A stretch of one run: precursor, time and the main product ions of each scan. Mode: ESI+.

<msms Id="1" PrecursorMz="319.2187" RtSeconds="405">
<mz>150.057 183.098 205.208 280.886 281.240 314.217 317.200</mz>
<rel>72 100 68 68 34 47 34</rel>
</msms>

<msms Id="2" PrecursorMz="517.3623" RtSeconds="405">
<mz>123.083 163.112 211.147 215.142 225.114 228.134 242.027 287.148 312.262 320.250 392.299 477.198 486.006 495.964 497.251 497.341 512.960 514.959 515.058 515.248 515.294 515.378</mz>
<rel>68 70 80 83 58 80 60 63 58 72 70 80 65 80 78 65 70 100 72 60 60 68</rel>
</msms>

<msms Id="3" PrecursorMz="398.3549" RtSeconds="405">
<mz>91.986 119.091 138.878 172.952 194.173 227.056 258.220 265.145 277.179 283.266 293.347 303.881 309.278 310.271 310.306 340.272 348.051 355.345 379.332 383.144 395.273 398.359</mz>
<rel>15 16 11 13 20 14 11 14 12 15 11 13 42 13 25 18 11 23 13 12 13 100</rel>
</msms>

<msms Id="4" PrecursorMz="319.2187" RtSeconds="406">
<mz>95.079 105.089 142.115 147.840 201.248 229.932 255.168 260.133 261.142 299.195 317.212</mz>
<rel>15 49 17 35 51 43 60 56 54 44 100</rel>
</msms>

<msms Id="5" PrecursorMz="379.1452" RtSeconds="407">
<mz>138.035 145.039 195.123 230.120 243.112 261.840 279.224 296.200 313.265 319.218 359.231 359.273 376.141 377.231 377.273 377.350</mz>
<rel>70 78 67 30 48 32 59 22 70 57 43 43 59 100 71 32</rel>
</msms>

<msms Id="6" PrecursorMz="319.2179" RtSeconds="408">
<mz>132.047 151.098 151.193 197.837 203.144 207.209 228.763 237.092 245.064 263.127 275.148 281.250 296.358 317.178 317.205</mz>
<rel>56 100 28 79 67 61 64 52 71 59 72 82 49 54 46</rel>
</msms>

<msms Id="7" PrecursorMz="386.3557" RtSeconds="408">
<mz>135.111 143.051 225.039 227.065 233.979 245.080 267.233 276.331 288.100 297.277 298.287 309.283 324.328 326.334 338.157 342.891 345.198 349.162 351.207 355.686 355.712 384.337</mz>
<rel>48 40 56 45 51 52 51 37 41 61 100 44 88 49 64 52 33 37 48 52 45 47</rel>
</msms>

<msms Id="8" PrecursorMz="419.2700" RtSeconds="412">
<mz>108.916 112.050 132.101 133.111 155.099 163.072 171.062 205.785 232.125 254.136 256.750 298.272 302.124 333.164 356.997 371.239 382.315 407.056 416.377 417.296 417.376 419.276</mz>
<rel>2 2 2 2 2 2 2 2 2 2 2 2 2 3 2 2 2 2 7 2 15 100</rel>
</msms>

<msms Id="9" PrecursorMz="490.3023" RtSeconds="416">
<mz>125.095 167.875 254.136 276.157 307.180 310.271 311.285 334.172 335.760 342.674 406.174 424.767 429.827 446.793 454.318 479.810 480.324 480.820 487.359 487.850 488.367 490.308</mz>
<rel>5 5 5 4 5 6 5 6 5 5 5 6 5 6 5 5 5 7 36 7 17 100</rel>
</msms>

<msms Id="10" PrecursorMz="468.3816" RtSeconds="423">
<mz>111.119 117.093 133.086 169.195 177.111 178.117 213.224 222.975 239.143 257.246 266.170 283.174 284.190 320.714 332.319 363.313 385.182 394.301 451.362 452.369 453.362 466.294</mz>
<rel>8 14 18 9 23 8 8 8 9 23 8 25 14 8 13 8 15 9 100 39 9 10</rel>
</msms>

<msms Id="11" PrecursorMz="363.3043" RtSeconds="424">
<mz>74.912 97.890 107.070 133.084 151.095 158.066 169.198 177.114 183.127 195.122 196.047 213.224 257.251 258.254 275.257 281.247 282.246 297.244 298.160 303.139 317.844 363.309</mz>
<rel>12 12 11 56 10 10 23 25 10 99 10 20 20 10 10 26 11 11 10 12 11 100</rel>
</msms>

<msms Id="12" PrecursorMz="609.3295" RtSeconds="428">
<mz>155.144 191.184 205.117 255.225 281.253 315.184 321.231 325.200 337.096 390.425 420.335 434.340 483.373 483.426 531.384 590.504 606.019 606.421 607.323 607.391 607.423 607.458</mz>
<rel>29 38 38 29 32 47 29 49 29 42 28 29 29 34 45 38 34 42 100 57 30 30</rel>
</msms>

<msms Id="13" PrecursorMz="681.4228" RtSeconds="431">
<mz>183.208 197.927 224.141 248.055 265.080 279.128 297.232 325.207 351.251 352.257 353.236 365.125 387.187 466.380 568.053 582.301 626.832 641.361 678.501 679.340 679.439 681.431</mz>
<rel>13 15 13 13 13 14 18 19 72 35 14 18 13 13 14 13 15 14 13 13 20 100</rel>
</msms>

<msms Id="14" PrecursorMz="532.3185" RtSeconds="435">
<mz>102.090 146.818 154.070 223.058 282.948 293.211 311.291 312.319 319.165 354.681 381.366 387.273 389.780 392.268 397.175 408.339 414.459 461.921 493.326 511.807 518.379 530.273</mz>
<rel>100 57 60 67 51 45 84 55 49 51 58 63 62 46 49 56 63 57 57 48 58 45</rel>
</msms>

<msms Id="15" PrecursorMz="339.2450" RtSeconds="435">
<mz>154.161 170.981 205.151 245.117 279.158 280.743 280.823 297.133 322.298 324.367 337.100 337.144 337.184 337.246 339.247</mz>
<rel>20 11 7 9 4 4 10 20 14 11 100 15 16 9 73</rel>
</msms>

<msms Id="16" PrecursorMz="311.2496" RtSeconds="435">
<mz>121.100 133.023 194.084 220.817 234.982 235.241 263.201 267.061 279.028 287.189 293.228 300.187 306.123 309.125 309.174 309.237</mz>
<rel>80 100 74 76 68 76 80 92 72 60 86 90 94 74 76 42</rel>
</msms>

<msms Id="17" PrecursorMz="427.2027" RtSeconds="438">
<mz>109.014 131.009 135.116 142.940 154.852 173.117 177.165 209.134 246.300 294.135 311.294 315.206 357.254 372.898 379.437 380.237 386.178 386.202 408.336 411.325 425.290 425.419</mz>
<rel>67 50 46 99 49 56 49 45 64 46 51 60 56 65 50 59 100 53 47 58 81 63</rel>
</msms>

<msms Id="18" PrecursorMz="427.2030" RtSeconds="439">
<mz>135.111 142.941 156.904 159.983 226.945 282.252 289.189 292.921 309.279 311.297 317.152 357.095 359.224 380.228 385.193 396.069 403.327 409.341 411.320 411.349 424.778 425.292</mz>
<rel>25 36 22 25 26 29 38 27 33 28 30 26 30 30 29 25 26 24 28 27 32 100</rel>
</msms>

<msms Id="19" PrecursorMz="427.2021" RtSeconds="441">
<mz>97.114 114.908 149.020 160.066 209.196 243.171 307.863 311.287 319.752 332.239 357.114 357.280 359.208 360.228 361.290 385.178 389.328 391.322 410.400 421.846 425.269 425.296</mz>
<rel>72 47 46 75 41 48 44 100 65 44 54 62 58 41 73 47 52 51 47 67 51 51</rel>
</msms>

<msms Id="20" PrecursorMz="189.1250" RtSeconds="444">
<mz>105.069 152.130 161.131 189.129</mz>
<rel>22 31 12 100</rel>
</msms>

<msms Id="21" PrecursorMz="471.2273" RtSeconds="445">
<mz>123.115 142.953 159.113 169.084 188.147 253.223 265.194 267.770 273.171 275.826 283.283 293.275 303.136 322.023 367.311 369.282 383.191 391.153 392.287 437.331 468.310 469.355</mz>
<rel>96 77 68 89 96 77 85 83 75 72 100 85 70 70 77 75 79 92 89 72 92 72</rel>
</msms>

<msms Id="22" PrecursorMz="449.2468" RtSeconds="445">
<mz>107.094 111.043 118.129 162.097 239.112 239.725 291.193 294.220 295.098 334.896 338.215 369.295 370.302 371.311 372.350 383.822 413.345 429.372 433.390 445.435 447.284 449.250</mz>
<rel>7 8 9 10 7 8 7 6 7 12 8 100 25 6 8 8 6 8 8 8 16 29</rel>
</msms>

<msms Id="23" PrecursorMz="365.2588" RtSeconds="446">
<mz>78.004 133.090 156.907 158.961 191.991 210.800 226.196 226.957 296.906 297.236 298.008 303.247 321.160 321.234 323.256 326.168 332.845 333.986 347.350 363.178 363.222 365.263</mz>
<rel>47 13 25 25 12 23 22 27 23 14 22 28 30 15 13 24 25 16 20 25 22 100</rel>
</msms>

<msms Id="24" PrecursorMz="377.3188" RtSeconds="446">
<mz>134.097 145.098 151.093 194.895 195.121 219.010 228.907 323.235 335.246 338.208 351.081 375.304</mz>
<rel>93 63 80 70 100 91 96 100 67 100 43 74</rel>
</msms>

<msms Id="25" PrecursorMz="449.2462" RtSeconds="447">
<mz>159.119 198.103 226.969 241.124 245.230 273.013 300.829 304.993 312.195 337.111 364.323 367.224 369.297 370.009 370.301 371.324 374.337 398.346 409.192 423.929 446.414 447.341</mz>
<rel>7 7 7 10 9 6 6 8 7 6 7 6 100 7 29 9 9 7 7 10 10 8</rel>
</msms>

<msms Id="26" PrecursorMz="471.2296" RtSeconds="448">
<mz>177.136 181.156 188.103 200.946 227.138 262.114 265.149 279.228 319.268 337.307 343.260 367.262 391.344 395.282 413.390 417.752 422.709 443.282 468.796 469.300 469.357 471.236</mz>
<rel>16 13 15 10 12 12 11 10 10 11 12 11 13 14 12 14 10 12 20 16 14 100</rel>
</msms>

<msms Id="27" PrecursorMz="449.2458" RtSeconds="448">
<mz>177.184 221.151 231.759 241.913 259.001 311.261 312.016 313.304 353.262 369.296 370.302 371.316 394.348 400.897 414.318 415.205 426.803 446.419 446.781 447.252 447.294 449.246</mz>
<rel>12 14 11 12 10 18 13 10 18 100 20 10 12 12 14 10 11 11 13 12 12 23</rel>
</msms>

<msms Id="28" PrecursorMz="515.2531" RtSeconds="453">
<mz>142.936 201.158 239.143 239.945 263.111 283.196 303.230 347.225 391.264 397.279 400.295 409.197 411.321 434.203 435.369 436.380 470.214 481.350 482.319 482.807 483.825 513.352</mz>
<rel>32 33 28 29 31 35 30 26 28 26 31 33 25 26 67 27 28 28 69 100 30 42</rel>
</msms>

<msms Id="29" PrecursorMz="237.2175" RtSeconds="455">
<mz>85.886 87.877 95.032 110.008 111.115 120.068 121.100 123.108 125.101 127.113 135.120 144.088 149.137 151.147 163.151 215.023 217.035 219.206 220.211 221.219 235.133 237.219</mz>
<rel>29 20 15 18 21 21 29 23 26 22 33 20 21 36 23 19 22 56 13 24 26 100</rel>
</msms>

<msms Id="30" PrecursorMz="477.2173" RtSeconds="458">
<mz>167.069 177.104 222.960 228.134 236.743 261.212 283.173 301.247 363.283 379.286 393.084 405.974 410.127 412.080 432.231 434.232 435.365 459.503 473.357 474.312 475.310 475.429</mz>
<rel>58 51 43 48 38 42 100 35 34 44 59 35 34 41 41 43 57 29 27 38 68 39</rel>
</msms>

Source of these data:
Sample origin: Homo sapiens
Acquired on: maXis
Study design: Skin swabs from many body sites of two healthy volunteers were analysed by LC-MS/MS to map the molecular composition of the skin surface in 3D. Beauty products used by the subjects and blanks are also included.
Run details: extract: ethanol-water (1:1); method: electrospray ionization (positive), C18 reverse phase, maXis Impact; clinical group: healthy; material: skin swab
Dataset: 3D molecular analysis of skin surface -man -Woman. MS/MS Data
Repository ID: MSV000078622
